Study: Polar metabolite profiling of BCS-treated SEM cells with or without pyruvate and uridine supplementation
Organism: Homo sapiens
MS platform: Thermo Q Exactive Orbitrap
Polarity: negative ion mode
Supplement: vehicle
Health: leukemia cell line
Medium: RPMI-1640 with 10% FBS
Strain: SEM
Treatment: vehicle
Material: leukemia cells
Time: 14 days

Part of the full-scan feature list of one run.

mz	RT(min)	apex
444.016	10.21	9.2e4
504.009	10.21	8.5e4
245.039	10.21	7.5e4
129.058	10.21	7.0e4
313.004	10.21	6.6e4
84.009	10.21	6.3e4
789.144	10.21	5.7e4
217.035	10.21	5.5e4
189.004	10.21	5.4e4
481.039	10.23	1.3e5
95.980	10.23	2.2e5
820.087	10.23	1.4e5
628.059	10.23	1.3e5
365.009	10.23	9.4e4
177.040	10.23	8.5e4
211.134	10.23	7.1e4
302.533	10.25	5.6e5
379.029	10.25	8.4e4
258.038	10.25	6.9e4
284.267	10.26	1.4e5
185.082	10.26	1.4e5
96.977	10.26	1.3e5
122.033	10.26	8.5e4
168.991	10.26	8.0e4
253.050	10.26	7.6e4
78.959	10.26	7.1e4
149.009	10.26	6.0e4
395.968	10.28	6.5e5
393.049	10.28	5.2e5
396.961	10.28	3.6e5
364.991	10.28	2.5e5
257.981	10.28	2.2e5
376.042	10.28	7.8e4
294.083	10.28	5.5e4
424.042	10.28	4.1e5
613.143	10.28	2.2e5
175.016	10.28	9.8e4
102.020	10.28	8.3e4
440.999	10.28	7.0e4
392.051	10.28	6.5e4
204.999	10.28	5.5e4
234.158	10.28	5.4e4
408.031	10.31	1.8e5
147.037	10.31	9.1e4
177.004	10.31	5.5e4
164.035	10.31	5.5e4
74.025	10.31	5.3e4
127.004	10.33	6.1e5
154.981	10.33	7.4e4
417.052	10.33	6.9e4
118.998	10.33	6.6e4
233.011	10.33	6.2e4
377.035	10.35	5.3e4
105.019	10.36	1.1e6
143.108	10.36	8.3e5
423.021	10.36	6.2e5
406.031	10.36	4.2e5
341.073	10.36	3.7e5
755.080	10.36	2.2e5
426.041	10.36	2.1e5
421.024	10.36	1.8e5
422.026	10.36	1.5e5
399.042	10.36	1.0e5
175.032	10.36	1.0e5
175.016	10.36	9.4e4
390.981	10.36	8.0e4
167.005	10.36	7.0e4
197.999	10.36	6.8e4
111.045	10.36	5.9e4
453.993	10.36	5.6e4
372.971	10.36	5.5e4
415.036	10.39	2.0e5
381.005	10.39	6.5e4
199.134	10.39	6.5e4
578.960	10.41	1.9e5
437.019	10.41	1.9e5
141.056	10.41	7.2e4
310.988	10.41	6.4e4
459.004	10.43	5.8e4
175.016	10.44	9.1e4
199.097	10.44	8.7e4
459.000	10.44	8.2e4
112.988	10.46	4.3e5
228.996	10.46	3.5e5
388.966	10.46	5.7e4
115.076	10.49	7.1e5
200.020	10.49	6.1e4
201.004	10.51	2.6e5
347.041	10.51	7.8e4
579.963	10.51	7.0e4
187.061	10.51	6.7e4
173.046	10.51	6.4e4
219.968	10.54	9.1e4
113.061	10.54	7.1e4
242.176	10.54	6.6e4
127.004	10.56	5.2e5
381.981	10.56	3.4e5
103.004	10.56	2.2e5
172.958	10.56	1.7e5
154.947	10.56	6.1e4
